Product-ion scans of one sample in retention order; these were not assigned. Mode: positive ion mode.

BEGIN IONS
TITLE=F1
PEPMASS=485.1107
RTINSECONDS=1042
485.1129 100
479.8003 2
437.3771 2
197.1914 2
441.2878 2
305.0450 2
349.3191 2
453.8759 2
216.9360 2
251.0489 2
482.2879 2
483.3848 2
152.0955 2
347.1278 2
357.3401 2
436.4993 2
312.9940 2
369.0643 2
END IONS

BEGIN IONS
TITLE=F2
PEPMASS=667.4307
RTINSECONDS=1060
599.4496 100
600.4562 46
621.4303 16
664.4663 13
622.4457 11
663.4589 9
665.4152 7
234.1471 7
496.2524 7
482.2670 6
665.4749 6
373.3710 5
552.3336 5
110.0039 5
223.0914 5
226.9495 5
407.3103 5
425.3362 5
END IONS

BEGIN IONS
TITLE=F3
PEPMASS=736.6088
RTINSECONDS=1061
599.4504 100
600.4499 33
736.6164 19
236.1492 18
601.4619 12
476.4148 10
301.1332 10
469.9336 10
348.3343 10
474.3778 10
226.9527 9
338.1280 9
514.2686 8
546.3113 8
321.1740 8
604.7750 8
207.0865 8
455.3337 8
END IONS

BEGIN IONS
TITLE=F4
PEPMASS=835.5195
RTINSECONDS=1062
173.0769 100
599.4423 18
174.0807 18
226.9436 14
833.7599 12
600.4429 9
581.3547 9
777.6974 9
383.3041 8
397.8376 8
430.8993 8
475.3591 8
656.7850 8
791.6238 8
171.1115 7
830.7404 7
813.7106 7
374.3094 7
END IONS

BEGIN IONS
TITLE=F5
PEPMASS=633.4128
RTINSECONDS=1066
633.4205 100
226.9562 16
173.0737 16
430.9116 13
631.4821 11
310.0432 9
425.2662 8
345.7794 8
618.7998 8
265.1001 8
190.1782 8
448.0685 8
430.8459 7
173.1458 7
349.2001 7
561.8271 7
630.2001 7
158.9582 7
END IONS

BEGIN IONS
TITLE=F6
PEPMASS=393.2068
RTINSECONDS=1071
393.2080 100
183.9448 6
251.7212 5
140.0113 5
337.3232 5
209.7731 5
149.0234 5
323.7222 5
118.9722 5
390.2987 5
182.1514 4
100.9726 4
184.1500 4
305.1530 4
377.3272 4
361.1316 4
316.3200 4
391.2714 3
END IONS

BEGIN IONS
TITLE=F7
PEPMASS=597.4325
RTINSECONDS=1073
597.4304 100
578.6744 14
461.0009 12
566.2693 10
177.1173 10
287.0471 10
285.0039 9
337.2858 9
158.9730 9
257.0345 9
595.3817 8
207.0458 8
409.2477 8
465.2069 8
495.9548 7
202.0049 7
410.3879 7
445.3669 7
END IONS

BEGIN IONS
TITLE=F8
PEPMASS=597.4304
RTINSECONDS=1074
597.4324 100
226.9523 3
430.9074 3
435.3773 3
325.1988 2
423.2611 2
330.2539 2
571.6440 2
452.2229 2
378.6655 2
527.8060 2
463.3547 2
549.3572 2
430.9364 2
575.1183 2
425.4136 2
499.1785 2
286.0468 2
END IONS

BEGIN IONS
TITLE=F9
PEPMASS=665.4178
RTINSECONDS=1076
597.4361 100
598.4373 30
663.4550 24
439.1972 24
495.2653 23
599.4344 17
600.4567 15
619.4120 14
440.2055 12
496.2633 9
329.2388 8
294.9518 8
178.1683 7
537.9191 7
226.9468 7
311.3038 7
597.5770 7
165.0102 7
END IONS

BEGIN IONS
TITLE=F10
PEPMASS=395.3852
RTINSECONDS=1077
393.2046 100
379.3080 16
377.3755 16
393.2767 10
95.0906 9
357.1435 8
227.1999 8
291.2129 8
393.0358 8
270.2508 8
356.7186 8
211.0658 8
334.3676 7
99.0634 7
352.1771 7
357.1699 7
392.3141 7
135.0048 7
END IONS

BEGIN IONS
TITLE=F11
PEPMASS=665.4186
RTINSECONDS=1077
597.4318 100
598.4329 33
495.2605 20
663.4595 18
599.4290 15
619.4117 15
439.1977 13
496.2676 10
435.3776 9
423.4691 9
134.9909 7
551.3321 7
283.2646 7
597.9691 7
184.8902 7
315.1766 7
281.0893 6
638.9819 6
END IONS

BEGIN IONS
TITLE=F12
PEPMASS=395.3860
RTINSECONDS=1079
393.2087 100
395.3822 14
107.0883 9
374.3710 8
345.3277 7
393.0603 7
279.7767 7
327.1470 7
146.1122 6
186.9367 6
237.2666 6
325.1523 6
151.1543 6
128.0686 6
372.2368 6
213.1882 5
317.2761 5
121.1003 5
END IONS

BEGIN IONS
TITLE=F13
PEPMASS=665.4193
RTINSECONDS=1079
597.4365 100
439.2026 30
598.4318 27
496.2684 19
495.2614 18
663.4528 17
599.4331 14
383.1378 13
551.3336 10
619.3998 10
173.0749 9
266.8202 9
440.2050 9
312.2654 9
266.9633 8
620.4193 8
435.3743 8
186.7925 8
END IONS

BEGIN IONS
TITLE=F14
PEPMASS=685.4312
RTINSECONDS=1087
685.4330 100
677.1278 10
261.2057 10
336.9057 9
382.3520 9
616.4933 9
655.1018 9
335.2200 8
626.0729 8
429.1445 8
683.4128 8
367.2495 8
573.6008 8
364.7516 8
403.1064 8
599.4109 8
636.9514 8
173.0825 8
END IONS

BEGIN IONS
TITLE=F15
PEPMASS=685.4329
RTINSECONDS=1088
685.4370 100
359.2515 8
456.1105 7
681.6169 7
683.5066 6
115.1182 6
294.7202 6
211.0527 6
402.2180 6
621.0269 6
630.2117 6
474.5716 5
683.4286 5
388.8550 5
594.2650 5
417.1065 5
337.1487 5
476.8810 5
END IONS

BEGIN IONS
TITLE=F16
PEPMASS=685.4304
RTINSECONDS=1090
685.4318 100
683.1856 11
353.2578 10
158.9604 8
184.8822 8
441.2811 7
541.9922 7
669.5722 7
379.9832 7
456.8140 7
551.1728 7
650.4060 7
239.0971 7
269.1855 7
430.8988 7
472.3344 7
358.1451 6
667.6269 6
END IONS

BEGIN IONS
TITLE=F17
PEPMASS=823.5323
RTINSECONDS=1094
823.5392 100
333.9474 12
390.2729 11
286.1185 11
325.2110 11
338.1359 10
716.8408 10
264.1877 10
154.9764 10
430.8965 9
517.4746 9
597.6657 9
775.1263 9
812.8903 9
379.1705 9
385.1703 9
226.9520 9
200.9576 9
END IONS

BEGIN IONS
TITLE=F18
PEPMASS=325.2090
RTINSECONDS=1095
325.2117 100
243.8834 11
177.1159 6
158.9650 5
307.2683 5
150.1316 5
288.3252 5
319.0316 5
107.9660 5
207.1733 5
285.2766 5
217.0984 5
267.2673 5
316.6931 5
323.1866 5
234.9803 5
282.2572 4
207.1017 4
END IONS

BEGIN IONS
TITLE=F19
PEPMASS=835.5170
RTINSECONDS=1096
173.0783 100
833.7726 16
363.2760 11
221.1050 8
421.3488 8
461.4471 8
777.6993 8
498.9057 7
775.6837 7
431.9231 6
778.7151 6
163.0426 6
99.0859 6
226.9459 6
765.5548 6
615.5541 5
727.6633 5
493.1343 5
END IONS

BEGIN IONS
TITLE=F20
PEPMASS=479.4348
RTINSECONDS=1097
479.4385 100
461.4243 53
321.3205 16
463.4258 14
421.3582 13
423.3708 12
462.4387 12
322.3227 11
126.1100 10
352.8102 9
225.1414 9
294.8290 9
462.3752 9
441.3033 8
107.9615 8
477.0105 8
393.4085 8
197.0688 8
END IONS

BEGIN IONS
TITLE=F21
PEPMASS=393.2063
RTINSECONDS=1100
393.2090 100
315.1913 5
291.1116 4
199.1469 4
325.2023 4
355.1197 4
186.9993 4
254.9743 4
334.3028 4
367.7155 4
300.7150 3
362.1719 3
390.2615 3
391.1713 3
391.2327 3
END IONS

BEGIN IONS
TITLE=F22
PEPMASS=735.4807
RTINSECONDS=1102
735.4892 100
236.1460 10
362.9281 10
474.3775 9
498.3712 8
226.9470 7
733.4665 7
364.8094 7
457.3041 6
455.3177 6
472.3524 6
345.1097 6
224.0554 6
237.1503 6
578.1584 6
263.2464 5
334.9707 5
218.9134 5
END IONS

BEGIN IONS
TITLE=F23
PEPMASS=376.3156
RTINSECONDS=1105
376.3163 100
358.2210 8
336.1031 7
317.1664 6
282.2859 6
331.1264 6
319.1544 5
239.1560 5
320.1081 5
207.1665 5
235.7852 5
50.9249 5
225.7598 5
226.9511 4
306.9006 4
358.2700 4
373.3668 4
313.3885 4
END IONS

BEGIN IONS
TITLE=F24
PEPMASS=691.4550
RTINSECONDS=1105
691.4574 100
499.9218 5
106.0467 5
410.8081 4
687.4576 4
245.9817 4
430.9119 4
347.8995 4
650.8920 4
152.1520 4
158.9632 4
247.8895 4
357.2084 4
689.5786 4
687.9708 4
195.1508 4
226.9464 4
270.9849 4
END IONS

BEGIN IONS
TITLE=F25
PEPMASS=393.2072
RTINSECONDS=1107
393.2087 100
253.0713 5
390.2916 4
391.3303 4
179.0753 4
373.3477 4
123.0642 4
247.1725 4
149.0243 3
END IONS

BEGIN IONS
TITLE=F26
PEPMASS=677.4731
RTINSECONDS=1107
677.4772 100
663.4661 17
657.6224 13
254.1455 12
282.2726 12
136.1175 10
420.4205 10
374.3405 10
254.3203 9
320.2898 9
338.3474 9
173.0856 9
422.8276 9
445.9057 9
649.1770 9
356.2049 9
607.4011 9
323.1815 8
END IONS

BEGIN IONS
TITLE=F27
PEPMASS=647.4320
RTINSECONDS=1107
647.4341 100
226.9527 18
217.1091 18
433.9002 11
370.4422 10
475.0124 10
384.1622 9
644.5166 9
645.4169 9
645.6624 9
340.3621 9
445.6956 8
342.2871 8
430.9078 8
627.5608 8
327.2266 8
532.9081 8
629.6452 8
END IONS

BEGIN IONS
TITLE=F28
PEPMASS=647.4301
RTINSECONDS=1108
647.4315 100
638.6360 9
645.3027 8
336.9280 7
602.2120 7
69.9814 6
380.0650 6
193.1290 6
226.9535 6
262.0012 6
446.8219 6
233.1914 6
195.0034 6
516.4501 6
545.5571 6
260.8845 5
362.9223 5
551.6874 5
END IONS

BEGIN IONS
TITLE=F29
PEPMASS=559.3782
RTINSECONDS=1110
559.3774 100
514.4389 11
470.7570 10
557.1856 10
513.1396 9
223.1028 9
124.9701 8
153.0836 8
368.3376 8
493.1355 8
557.4679 8
419.1230 8
555.8461 8
556.4000 8
353.3326 7
495.2195 7
383.3895 7
546.7149 7
END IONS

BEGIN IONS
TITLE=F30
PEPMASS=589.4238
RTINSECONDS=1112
589.4271 100
587.5551 19
217.1097 16
587.4119 14
253.1423 9
502.3391 9
573.4823 9
427.8431 8
152.0610 8
314.2803 8
466.2124 8
572.5247 8
200.7991 8
245.2266 8
459.3362 8
453.0024 7
335.2412 7
378.2396 7
END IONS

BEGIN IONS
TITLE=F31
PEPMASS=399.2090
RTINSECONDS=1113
399.2094 100
338.3406 26
397.3170 17
156.1374 11
352.2259 10
123.0860 10
273.3057 10
339.3431 9
340.3521 9
184.8821 8
283.2626 8
397.2834 8
390.8374 8
253.1182 7
135.1159 7
343.1964 7
190.0159 7
381.2916 7
END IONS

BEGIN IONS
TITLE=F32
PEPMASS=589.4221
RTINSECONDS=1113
589.4226 100
217.1018 15
173.0804 10
586.8374 8
587.3534 8
547.8181 7
335.2469 6
365.2840 6
587.4697 6
295.2176 5
531.4284 5
422.3643 5
287.1954 5
418.7317 5
455.3156 5
510.5686 5
523.8984 5
327.3230 5
END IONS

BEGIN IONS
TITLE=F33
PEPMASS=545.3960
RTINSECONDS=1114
545.4025 100
208.1017 8
366.2634 6
150.1286 6
268.8140 6
481.2513 6
543.1381 6
147.1246 6
475.3424 6
512.8253 6
475.3988 5
542.3829 5
535.7195 5
543.8186 5
250.8757 5
337.2279 5
363.1710 5
506.2793 5
END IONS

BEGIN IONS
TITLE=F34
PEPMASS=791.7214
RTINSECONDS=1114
455.3118 100
791.7231 42
456.3131 34
457.3119 13
360.3292 12
315.1507 10
457.2831 10
381.3005 8
158.9584 7
703.8751 7
162.9047 7
540.8775 7
744.6273 7
387.6971 6
641.5225 6
160.9091 6
180.8349 6
415.1484 6
END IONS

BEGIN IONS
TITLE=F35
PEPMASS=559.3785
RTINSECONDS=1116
559.3788 100
480.7023 8
454.5198 7
101.8965 7
246.1249 7
226.9453 7
557.1718 7
182.9039 6
413.3083 6
556.3530 6
217.0999 6
251.9986 6
491.0339 6
491.3647 6
429.2684 6
358.2581 6
556.4924 6
252.9125 5
END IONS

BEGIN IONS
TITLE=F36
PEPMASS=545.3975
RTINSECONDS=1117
545.3979 100
543.3968 11
180.0023 10
362.9243 9
478.3991 9
453.7758 8
179.0636 8
518.4623 8
158.9618 7
543.5480 7
466.3821 7
399.1069 7
371.2027 6
479.3486 6
203.0437 6
207.1653 6
507.3715 6
290.1839 6
END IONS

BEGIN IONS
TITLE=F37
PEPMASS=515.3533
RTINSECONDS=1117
515.3509 100
309.9819 18
217.1019 16
242.9285 12
247.1116 11
512.8800 11
379.9817 11
174.9408 10
174.0862 10
158.9573 9
405.3539 9
218.0736 9
453.7714 9
175.9557 9
337.9355 9
447.0596 8
512.3173 8
387.2048 8
END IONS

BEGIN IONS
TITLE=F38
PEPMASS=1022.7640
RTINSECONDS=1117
685.4267 100
686.4363 57
226.9510 29
687.4349 16
294.9499 11
360.2410 10
554.2589 10
517.9232 9
173.2260 9
334.0319 9
211.1751 9
627.8448 9
158.9612 8
362.9371 8
298.1374 8
392.2223 8
525.1638 8
688.6207 8
END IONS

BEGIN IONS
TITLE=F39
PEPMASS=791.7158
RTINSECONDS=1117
455.3096 100
456.3109 46
791.7157 45
360.3211 10
451.3200 9
515.9728 8
319.0282 8
698.4526 7
720.1158 7
174.9460 7
325.2043 7
429.8401 7
451.3605 7
130.1599 7
243.9524 6
357.2666 6
455.6564 6
359.6595 6
END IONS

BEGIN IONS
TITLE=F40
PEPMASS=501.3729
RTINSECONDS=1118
501.3722 100
226.9477 37
158.9617 16
287.1281 6
227.9628 6
184.8822 6
498.3401 6
372.1557 5
399.4624 5
434.3513 5
241.1172 5
393.2335 5
365.9311 5
384.1341 5
401.2744 5
459.6733 5
471.9452 5
399.2834 5
END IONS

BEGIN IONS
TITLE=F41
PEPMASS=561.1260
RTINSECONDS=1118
559.1321 100
559.3808 76
561.1271 40
559.2073 5
END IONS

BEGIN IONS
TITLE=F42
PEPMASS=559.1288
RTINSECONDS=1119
559.1321 100
403.9754 2
301.0609 2
286.7109 2
417.0243 2
439.2236 2
557.3438 2
556.4391 2
557.4144 2
226.9519 2
402.9559 2
556.1762 2
230.7487 2
200.9546 2
416.0210 2
197.9050 2
200.9039 2
223.0648 2
END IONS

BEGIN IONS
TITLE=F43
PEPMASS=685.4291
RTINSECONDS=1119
685.4336 100
382.3663 14
374.4449 12
683.5917 10
171.1404 9
568.9645 9
158.9559 9
239.0824 9
430.9060 9
107.9615 9
413.3379 9
328.9141 8
650.6086 8
683.4484 8
407.0656 8
506.3557 8
671.6072 8
200.9518 8
END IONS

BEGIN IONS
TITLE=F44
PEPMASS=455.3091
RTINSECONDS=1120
455.3119 100
242.0893 11
453.2018 10
453.3216 9
184.8855 8
139.1109 8
358.2102 8
226.9579 8
172.1522 8
301.1368 7
428.1035 7
435.3862 7
437.4321 7
351.1074 7
409.2570 7
385.2215 7
439.4113 7
452.3161 7
END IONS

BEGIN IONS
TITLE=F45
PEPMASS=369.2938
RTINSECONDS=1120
369.2964 100
355.0698 38
285.0077 11
299.0617 10
177.1232 7
317.0534 7
338.9998 6
216.0490 6
339.1940 6
163.0293 6
118.1227 6
199.7714 6
133.0146 5
167.0615 5
309.1996 5
367.2584 5
265.0097 5
267.0027 5
END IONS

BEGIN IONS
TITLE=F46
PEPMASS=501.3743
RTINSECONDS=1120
501.3773 100
226.9527 30
158.9647 13
499.3673 11
232.0960 8
468.7998 8
349.6693 8
166.9767 8
298.9201 7
133.0812 7
448.3771 7
265.9696 7
360.3194 7
468.3475 7
210.9973 7
375.2118 7
437.1720 7
401.8460 7
END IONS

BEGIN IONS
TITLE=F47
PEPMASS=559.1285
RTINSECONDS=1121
559.1296 100
557.1783 3
513.3773 3
354.8951 3
507.0854 2
557.3879 2
98.9845 2
158.9708 2
325.2171 2
438.3602 2
287.0714 2
529.5456 2
176.9270 2
285.0717 2
353.9621 2
227.1976 2
553.3208 2
136.0084 2
END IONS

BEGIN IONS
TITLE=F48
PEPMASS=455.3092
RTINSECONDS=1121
455.3121 100
453.3046 12
452.3931 10
453.2717 10
453.7361 10
184.9773 9
208.9782 9
361.9375 8
417.7639 8
320.8576 8
375.0302 8
368.7471 8
262.9076 7
293.9373 7
330.1638 7
168.0120 7
311.1131 7
258.2682 7
END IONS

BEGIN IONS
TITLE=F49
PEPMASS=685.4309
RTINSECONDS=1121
685.4332 100
447.9043 9
683.4843 9
158.9633 8
656.4184 6
671.6002 6
307.9511 6
337.1331 6
626.5028 6
408.2908 6
360.3338 6
265.9661 6
227.0506 6
504.6145 6
678.0931 6
147.0594 5
492.2970 5
615.4893 5
END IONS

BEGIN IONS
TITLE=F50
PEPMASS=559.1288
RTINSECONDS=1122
559.1327 100
362.6857 7
518.2819 7
493.1297 6
389.9945 6
504.4065 6
200.9479 6
399.9823 6
324.8883 6
306.9229 6
524.6995 6
296.8291 5
556.3411 5
447.9610 5
490.1068 5
517.3534 5
59.0106 5
275.1731 5
END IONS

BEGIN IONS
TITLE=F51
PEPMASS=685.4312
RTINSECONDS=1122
685.4374 100
226.9510 17
683.4423 11
401.9373 11
150.8641 11
227.9552 11
228.9661 11
132.8774 10
279.3023 10
379.8886 9
593.9552 9
386.8329 9
197.9841 9
568.9474 9
158.9640 8
354.3232 8
383.2896 8
599.9658 8
END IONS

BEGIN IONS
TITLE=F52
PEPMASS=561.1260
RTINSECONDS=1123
559.1313 100
559.3864 56
561.1304 33
367.2673 7
432.3033 7
221.1049 6
373.8225 6
499.8440 6
558.2782 6
533.3286 5
343.1213 5
480.7010 5
226.9542 5
396.3008 5
400.2610 5
407.0468 5
307.1497 5
558.0290 5
END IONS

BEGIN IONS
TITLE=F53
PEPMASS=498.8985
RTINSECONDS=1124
226.9516 100
362.9272 32
455.3153 32
158.9659 22
496.3092 21
497.3721 18
430.9271 14
496.8110 13
442.3225 11
497.3188 11
365.1087 11
457.3330 11
95.0857 10
497.2503 10
337.2633 9
432.9999 9
467.3127 9
294.9400 9
END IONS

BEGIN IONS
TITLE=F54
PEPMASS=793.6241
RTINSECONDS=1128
408.3084 100
250.1774 74
791.7247 48
221.1749 29
409.3094 25
266.1720 19
178.1223 17
251.1796 16
220.1674 14
410.3130 12
362.3022 12
270.9807 12
222.1837 12
226.9501 11
406.2943 11
137.0831 9
289.1597 9
179.9156 8
END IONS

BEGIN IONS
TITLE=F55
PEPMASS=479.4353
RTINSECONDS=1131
479.4373 100
461.4244 77
462.4291 29
322.3315 27
421.3719 18
125.1039 13
423.3557 13
463.4290 12
217.1052 11
477.4185 11
164.9227 11
321.3248 10
219.1815 9
198.0644 9
251.1467 9
226.1386 8
439.2815 8
472.0758 8
END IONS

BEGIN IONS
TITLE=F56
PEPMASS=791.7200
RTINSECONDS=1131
791.7245 100
226.9496 17
788.4830 14
455.3102 14
381.2692 12
296.0841 11
379.9412 11
252.8791 10
158.9577 9
375.2692 9
129.9904 9
173.0777 9
289.9008 9
299.2777 9
356.3514 9
558.9531 9
722.9536 8
409.3129 8
END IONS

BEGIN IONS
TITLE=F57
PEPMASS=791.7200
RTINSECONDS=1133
791.7196 100
226.9524 39
318.8514 12
130.1551 11
569.9882 11
158.9779 10
789.5031 10
359.2870 10
217.0997 9
371.1654 9
673.8841 9
134.9978 9
265.9471 9
266.1212 9
360.2572 9
468.8971 9
649.6012 9
674.8972 9
END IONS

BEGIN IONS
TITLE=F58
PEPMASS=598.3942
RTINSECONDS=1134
598.3942 100
530.3737 13
596.3936 12
340.3522 12
595.3857 12
393.9205 11
513.4009 10
136.1102 10
158.9616 10
191.0241 10
362.9066 10
464.8978 10
465.3270 10
226.9461 9
294.9270 9
511.3627 9
490.7779 9
537.3130 9
END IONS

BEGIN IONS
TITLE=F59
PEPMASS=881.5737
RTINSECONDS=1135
217.1049 100
881.5828 51
219.1117 12
218.1090 11
226.9511 11
608.8785 8
305.1646 7
311.2971 7
472.1688 7
450.3823 7
404.2328 7
466.5288 7
144.8383 6
253.1801 6
362.9358 6
597.2583 6
317.2140 6
518.1823 6
END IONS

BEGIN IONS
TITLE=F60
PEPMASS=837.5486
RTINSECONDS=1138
837.5563 100
226.9529 35
173.0792 34
833.7809 26
566.8981 22
834.7789 21
777.7135 20
835.7810 19
250.1750 17
364.2776 17
221.1735 16
461.4133 15
408.3097 14
455.3119 14
149.0454 13
362.9241 12
363.2775 12
765.8605 10
END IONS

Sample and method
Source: Peltigera hymenina (lichen)
MS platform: maXis
Preparation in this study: Lichen surface scraped with a needle, extracted with organic solvent (50:50 acetonitrile/water), analysed by UHPLC on a C18 column with Maxis Q-TOF, positive ESI, data-dependent MS/MS.
Material: lichen surface scrape
Extract: 50:50 acetonitrile/water
Method: UHPLC C18, Maxis Q-TOF, positive ESI
Data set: Peltigera sp Lichen Average Surface Scrape
